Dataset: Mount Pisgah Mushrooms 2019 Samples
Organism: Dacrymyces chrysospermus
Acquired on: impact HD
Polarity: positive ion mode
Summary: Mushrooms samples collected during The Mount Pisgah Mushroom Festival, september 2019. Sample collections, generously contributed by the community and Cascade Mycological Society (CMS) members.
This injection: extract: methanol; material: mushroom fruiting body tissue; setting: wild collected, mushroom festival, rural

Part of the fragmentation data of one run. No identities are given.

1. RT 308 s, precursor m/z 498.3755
# tall, > 25 %
236.1345, 498.3745
# medium, 5–25 %
237.1382, 480.3616

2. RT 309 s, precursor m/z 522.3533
# tall, > 25 %
184.0548
# medium, 5–25 %
104.0807, 124.9737, 258.0922, 433.2884, 522.3514
# short, ≤ 5 %
86.0716, 162.9968, 166.0414, 339.1841

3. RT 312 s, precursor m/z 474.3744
# tall, > 25 %
236.1339, 474.3735
# medium, 5–25 %
237.1381, 456.3632

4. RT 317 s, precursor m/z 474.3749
# tall, > 25 %
236.1346, 474.3750
# medium, 5–25 %
237.1381, 456.3635, 457.3675
# short, ≤ 5 %
144.0805

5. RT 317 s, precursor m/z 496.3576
# tall, > 25 %
409.2858, 410.2888
# medium, 5–25 %
393.2915, 496.3589
# short, ≤ 5 %
236.1351, 411.2937

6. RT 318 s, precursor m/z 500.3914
# tall, > 25 %
236.1344, 500.3912
# medium, 5–25 %
237.1377, 482.3789

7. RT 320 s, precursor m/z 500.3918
# tall, > 25 %
236.1340, 500.3914
# medium, 5–25 %
237.1374, 482.3814

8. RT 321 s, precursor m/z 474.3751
# tall, > 25 %
236.1353, 474.3723
# medium, 5–25 %
237.1397, 456.3638, 457.3709, 471.3126
# short, ≤ 5 %
162.0893

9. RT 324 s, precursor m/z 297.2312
# tall, > 25 %
169.1391, 183.1195
# medium, 5–25 %
81.0426, 93.0436, 95.0593, 109.0773, 121.0776, 184.1226, 251.2223
# short, ≤ 5 %
135.0925

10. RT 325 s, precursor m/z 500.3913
# tall, > 25 %
236.1344, 500.3923
# medium, 5–25 %
144.0798, 237.1373, 482.3791, 483.3852

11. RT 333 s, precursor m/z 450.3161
# tall, > 25 %
140.0488, 158.0605
# medium, 5–25 %
79.0275, 96.0557, 121.0749, 141.0516, 158.9483, 175.1269

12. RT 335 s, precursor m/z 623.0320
# tall, > 25 %
477.9856, 540.0043, 558.0147, 623.0322
# medium, 5–25 %
393.9623, 413.9707, 415.9673, 455.9829, 475.9887, 541.0095

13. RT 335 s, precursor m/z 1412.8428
# tall, > 25 %
666.6359, 667.6448
# medium, 5–25 %
300.2865, 664.3677, 664.6221, 665.6236, 668.6455, 926.6741

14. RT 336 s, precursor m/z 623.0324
# tall, > 25 %
477.9850, 540.0056, 623.0311
# medium, 5–25 %
331.9433, 393.9640, 413.9711, 415.9671, 455.9846, 475.9908, 558.0159

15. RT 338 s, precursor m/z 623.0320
# tall, > 25 %
477.9866, 540.0038, 623.0331
# medium, 5–25 %
393.9630, 413.9720, 415.9652, 455.9808, 475.9891, 541.0076, 558.0151

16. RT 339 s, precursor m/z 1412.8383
# tall, > 25 %
666.6420, 667.6451
# medium, 5–25 %
664.6282, 665.6243, 668.6525, 926.6657

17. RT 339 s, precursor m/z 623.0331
# tall, > 25 %
477.9843, 540.0042, 623.0312
# medium, 5–25 %
393.9635, 413.9701, 415.9648, 455.9836, 475.9891, 541.0070, 558.0145

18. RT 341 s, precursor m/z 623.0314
# tall, > 25 %
477.9849, 540.0048, 623.0311
# medium, 5–25 %
331.9448, 393.9636, 413.9705, 415.9655, 455.9806, 475.9873, 558.0151

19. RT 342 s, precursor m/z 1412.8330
# tall, > 25 %
664.6294, 666.6393, 667.6412
# medium, 5–25 %
261.0222, 665.6305, 668.6506, 926.6609, 926.7102, 927.6810

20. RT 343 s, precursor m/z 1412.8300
# tall, > 25 %
666.6434, 667.6403
# medium, 5–25 %
664.6220, 665.6309, 668.6515, 926.6743
# short, ≤ 5 %
209.0599, 261.0266

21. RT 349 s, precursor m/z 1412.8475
# tall, > 25 %
666.6415, 667.6404
# medium, 5–25 %
261.0306, 664.6231, 665.6342, 668.6495, 926.6682, 927.6865
# short, ≤ 5 %
300.2818

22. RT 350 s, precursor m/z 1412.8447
# tall, > 25 %
666.6408, 667.6424
# medium, 5–25 %
261.0211, 664.6253, 665.6219, 668.6517, 926.6729

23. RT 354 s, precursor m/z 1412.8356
# tall, > 25 %
666.6408, 667.6432
# medium, 5–25 %
664.6204, 665.6294, 668.6495, 926.6692
# short, ≤ 5 %
282.2631

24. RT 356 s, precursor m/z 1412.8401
# tall, > 25 %
666.6379, 667.6432
# medium, 5–25 %
664.6240, 665.6245, 668.6419, 926.6719, 927.6913
# short, ≤ 5 %
924.6713

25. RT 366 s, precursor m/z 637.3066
# tall, > 25 %
581.2407, 582.2437, 637.3012
# medium, 5–25 %
239.0343, 337.0132, 393.0769, 394.0834, 469.1265, 525.1849, 526.1924

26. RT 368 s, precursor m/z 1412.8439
# tall, > 25 %
666.6399, 667.6455
# medium, 5–25 %
664.6332, 668.6465, 926.6891
# short, ≤ 5 %
665.6455, 828.6986

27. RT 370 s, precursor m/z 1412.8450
# tall, > 25 %
666.6395, 667.6436
# medium, 5–25 %
664.6279, 665.6260, 668.6533, 926.6741

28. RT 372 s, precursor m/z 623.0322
# tall, > 25 %
477.9845, 540.0039, 623.0320
# medium, 5–25 %
331.9444, 393.9648, 413.9694, 415.9667, 455.9853, 475.9889, 558.0140

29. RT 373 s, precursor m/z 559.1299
# tall, > 25 %
559.1296
# short, ≤ 5 %
301.2122, 357.0535

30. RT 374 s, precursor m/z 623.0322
# tall, > 25 %
477.9858, 540.0051, 558.0129, 623.0311
# medium, 5–25 %
331.9425, 393.9615, 413.9688, 455.9839, 475.9932, 541.0073
